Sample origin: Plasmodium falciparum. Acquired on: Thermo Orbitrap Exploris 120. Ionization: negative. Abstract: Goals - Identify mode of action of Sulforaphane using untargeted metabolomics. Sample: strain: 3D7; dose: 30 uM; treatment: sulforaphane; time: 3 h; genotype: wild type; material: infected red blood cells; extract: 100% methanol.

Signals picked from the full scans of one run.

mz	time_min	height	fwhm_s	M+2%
434.845	12.38	9.1e4	5	-
381.863	12.38	8.4e4	7	-
717.723	12.38	8.4e4	5	-
666.762	12.38	7.9e4	5	-
770.705	12.38	6.6e4	6	-
754.737	12.38	6.5e4	8	-
584.787	12.40	1.8e5	9	-
688.743	12.40	1.8e5	7	-
1024.625	12.40	1.7e5	7	-
699.734	12.40	1.7e5	7	-
834.678	12.40	1.7e5	6	-
635.761	12.40	1.2e5	6	-
706.077	12.40	9.0e4	8	-
940.642	12.40	8.1e4	5	-
319.043	12.40	7.5e4	19	-
624.770	12.40	7.5e4	5	-
668.084	12.40	7.4e4	6	-
132.868	12.40	7.3e4	17	-
241.012	12.40	7.3e4	13	-
725.395	12.40	7.1e4	6	-
377.367	12.40	6.9e4	11	-
911.663	12.40	6.9e4	6	-
730.734	12.40	6.3e4	4	-
323.883	12.41	3.8e5	14	-
776.720	12.41	3.5e5	9	-
476.837	12.41	2.6e5	15	-
648.773	12.41	2.5e5	10	-
542.809	12.41	2.2e5	15	-
617.773	12.41	2.2e5	8	-
829.702	12.41	1.7e5	6	-
690.751	12.41	1.7e5	9	-
841.374	12.41	1.2e5	14	-
741.398	12.41	1.0e5	10	-
825.372	12.41	1.0e5	6	-
805.699	12.41	9.1e4	6	-
531.805	12.41	7.4e4	7	-
282.020	12.41	7.2e4	14	-
684.086	12.41	6.4e4	7	-
376.865	12.43	6.8e5	12	-
659.764	12.43	3.5e5	8	-
723.737	12.43	2.6e5	7	-
860.702	12.43	2.5e5	10	-
882.684	12.43	1.9e5	7	-
604.783	12.43	1.3e5	13	-
818.711	12.43	1.1e5	8	-
902.679	12.43	1.0e5	10	-
712.746	12.43	1.0e5	8	-
719.407	12.43	9.2e4	6	-
772.711	12.43	8.6e4	6	-
812.041	12.43	8.1e4	7	-
847.363	12.43	7.9e4	7	-
858.680	12.43	7.9e4	4	-
849.698	12.43	6.8e4	5	-
796.715	12.43	6.6e4	9	-
641.776	12.45	5.3e5	15	-
630.785	12.45	3.2e5	15	-
482.829	12.45	2.9e5	16	-
429.847	12.45	2.6e5	15	-
767.735	12.45	2.5e5	11	-
743.733	12.45	1.6e5	9	-
686.757	12.45	1.5e5	7	-
609.012	12.45	1.4e5	13	-
792.721	12.45	1.3e5	9	-
757.400	12.45	1.3e5	12	-
828.043	12.45	1.2e5	13	-
722.079	12.45	1.2e5	9	-
343.879	12.45	1.1e5	16	-
863.365	12.45	9.8e4	9	-
935.665	12.45	8.3e4	10	-
589.295	12.45	6.7e4	13	-
397.363	12.45	6.6e4	11	-
790.051	12.45	6.3e4	6	-
555.808	12.46	5.1e5	13	-
988.648	12.46	3.7e5	12	-
587.030	12.46	2.9e5	13	-
966.666	12.46	1.8e5	12	-
642.277	12.46	1.1e5	10	-
871.693	12.46	9.2e4	8	-
918.006	12.46	7.2e4	5	-
1008.645	12.46	6.4e4	5	-
449.843	12.48	5.2e5	14	-
747.740	12.48	4.3e5	15	-
800.722	12.48	3.1e5	16	-
853.705	12.48	2.4e5	14	-
969.329	12.48	7.2e4	9	-
1017.981	12.48	6.8e4	5	-
710.748	12.48	6.6e4	15	-
694.758	12.49	4.3e5	14	-
608.790	12.49	3.1e5	16	-
751.411	12.49	2.3e5	15	-
873.701	12.49	1.9e5	13	-
770.731	12.49	1.4e5	8	-
577.803	12.49	1.2e5	17	-
735.409	12.49	1.1e5	10	-
630.994	12.49	8.9e4	11	-
822.724	12.49	8.1e4	8	-
876.695	12.49	7.9e4	12	-
588.794	12.51	4.6e5	13	-
661.772	12.51	4.2e5	15	-
714.754	12.51	3.4e5	13	-
